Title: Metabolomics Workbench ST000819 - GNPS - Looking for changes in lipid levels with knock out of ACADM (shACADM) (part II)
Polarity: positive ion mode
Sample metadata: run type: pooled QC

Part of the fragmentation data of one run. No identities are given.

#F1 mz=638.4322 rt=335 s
Strong:
638.430,621.310
Medium:
88.113,509.184,565.247
Weak:
453.124,279.113,335.175

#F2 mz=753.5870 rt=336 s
Strong:
753.585
Medium:
184.073,694.448
Weak:
570.458,736.580,574.526,548.473,569.456,736.447,735.578,736.475,146.980,693.441

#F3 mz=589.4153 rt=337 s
Strong:
589.415,572.436
Medium:
533.351,429.372,554.409,59.063
Weak:
447.388,571.466,554.433,526.434,259.206,333.244,175.112

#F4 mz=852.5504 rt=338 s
Strong:
852.552
Medium:
793.474,669.486,834.594
Weak:
184.073,794.562,647.503

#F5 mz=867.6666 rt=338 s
Strong:
780.552
Medium:
590.521
Weak:
184.074,809.590,589.519

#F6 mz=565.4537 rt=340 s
Strong:
565.459,489.392
Medium:
59.063,429.373
Weak:
534.408,233.150,548.386,547.453,429.308

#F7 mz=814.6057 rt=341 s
Strong:
756.553
Medium:
814.598,184.073
Weak:
755.460,631.466

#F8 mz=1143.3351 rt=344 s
Strong:
1143.329,725.557,703.575,802.539,726.566,780.548
Medium:
803.531,704.579,781.555,184.074,704.559,667.495,1112.337
Weak:
804.539,1074.333,666.494,727.561,704.605,666.473,779.553,542.487,794.581,619.470,744.469,743.433

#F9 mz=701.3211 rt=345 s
Strong:
184.074
Medium:
683.570
Weak:
684.467,666.515,549.412,532.419

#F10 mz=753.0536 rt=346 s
Strong:
725.552,703.574,184.072
Medium:
753.051,666.483,743.459,542.490,619.470

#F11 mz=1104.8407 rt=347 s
Strong:
703.571,725.559,1104.833,704.576
Medium:
726.556,184.072,666.483,802.533,803.536
Weak:
743.456,780.546,806.572,667.502,781.559,780.571,782.575,803.560

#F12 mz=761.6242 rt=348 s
Strong:
703.573
Medium:
184.074,761.623

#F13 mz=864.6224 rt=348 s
Strong:
806.567,864.625,846.619
Medium:
522.515,521.510,184.074
Weak:
520.505,264.269,265.272

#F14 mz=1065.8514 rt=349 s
Strong:
703.574,725.553,1065.838
Medium:
184.073,666.484
Weak:
783.564,542.502

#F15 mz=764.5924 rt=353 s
Strong:
706.539,623.503
Medium:
184.073
Weak:
337.274

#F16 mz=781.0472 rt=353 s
Strong:
184.073
Medium:
781.041,756.556,757.552,779.546,778.533
Weak:
597.466,185.075,778.564,622.498

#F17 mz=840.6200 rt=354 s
Strong:
782.568,840.617
Medium:
184.073
Weak:
822.619

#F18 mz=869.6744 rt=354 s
Strong:
782.569
Medium:
809.588,184.072,851.666

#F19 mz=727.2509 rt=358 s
Strong:
668.497,544.507
Medium:
586.489,522.527
Weak:
146.981,585.511

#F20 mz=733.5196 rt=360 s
Strong:
184.073,185.076
Weak:
731.202,125.000

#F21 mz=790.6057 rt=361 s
Strong:
732.552
Medium:
184.073,649.519,369.351
Weak:
404.386

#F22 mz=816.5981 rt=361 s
Strong:
807.569,808.573,806.565,809.577,184.073
Weak:
758.569,185.076

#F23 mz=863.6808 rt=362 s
Strong:
732.544,603.532,863.670,845.629,807.565,184.072
Medium:
806.571,803.541,846.549,806.540,520.513,803.576,678.558,732.613
Weak:
732.594,805.602,521.527,781.540,845.577,185.071,846.586,803.496,807.605,521.505,534.273,805.636,764.566,701.567

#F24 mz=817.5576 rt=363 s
Strong:
806.568
Medium:
184.073,759.569,769.474,645.482,807.572,808.576,809.583
Weak:
810.585

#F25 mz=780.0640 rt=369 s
Strong:
759.569,758.567,760.572,184.072
Medium:
721.477
Weak:
597.482,185.076

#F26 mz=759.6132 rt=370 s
Strong:
184.072,185.075
Medium:
757.140,125.000
Weak:
184.960,86.098,497.342,184.857,496.338

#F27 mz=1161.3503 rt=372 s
Strong:
782.568,1161.342,758.566,780.551,781.555,805.554,759.573
Medium:
804.548,783.568,806.563,184.074,760.582,721.469
Weak:
722.488,745.480,784.592,784.555,723.482,598.484

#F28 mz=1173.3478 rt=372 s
Strong:
780.549,758.568,1173.344,830.563
Medium:
808.582,184.074
Weak:
782.556,804.550,721.465,771.494,781.558,597.487,784.575,759.569,647.507,783.585

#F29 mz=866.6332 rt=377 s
Strong:
808.585
Medium:
866.634,184.073

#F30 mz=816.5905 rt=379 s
Strong:
816.586,758.569
Medium:
184.073
Weak:
631.560,675.541

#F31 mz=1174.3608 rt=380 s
Strong:
784.580,806.568
Medium:
746.568,780.541,1174.360,758.563,184.072,785.586
Weak:
747.489,809.585,786.576,782.575

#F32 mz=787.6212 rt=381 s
Strong:
184.073,185.076,186.078
Weak:
785.068,187.081,784.585,125.000

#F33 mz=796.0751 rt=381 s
Strong:
784.584,785.586,184.073
Medium:
796.077,747.494,748.496,623.503,624.505
Weak:
601.515

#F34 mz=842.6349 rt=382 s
Strong:
784.584
Medium:
842.637,184.073

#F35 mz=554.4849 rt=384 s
Strong:
519.441
Medium:
257.211,337.274
Weak:
537.447

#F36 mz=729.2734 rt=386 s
Strong:
184.073,588.508
Medium:
711.586
Weak:
712.486,676.505,694.499,605.506

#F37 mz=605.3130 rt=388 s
Strong:
605.316
Medium:
575.308
Weak:
117.011,441.294,347.179,570.480

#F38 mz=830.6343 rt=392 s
Strong:
772.586
Medium:
184.074,813.566
Weak:
743.568,771.492,219.175,647.502,757.497

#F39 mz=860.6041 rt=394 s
Strong:
860.614,760.581
Medium:
184.073
Weak:
761.586

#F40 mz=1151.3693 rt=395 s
Strong:
782.563,760.583,1151.359
Weak:
723.491,184.073,761.585,783.564,599.500
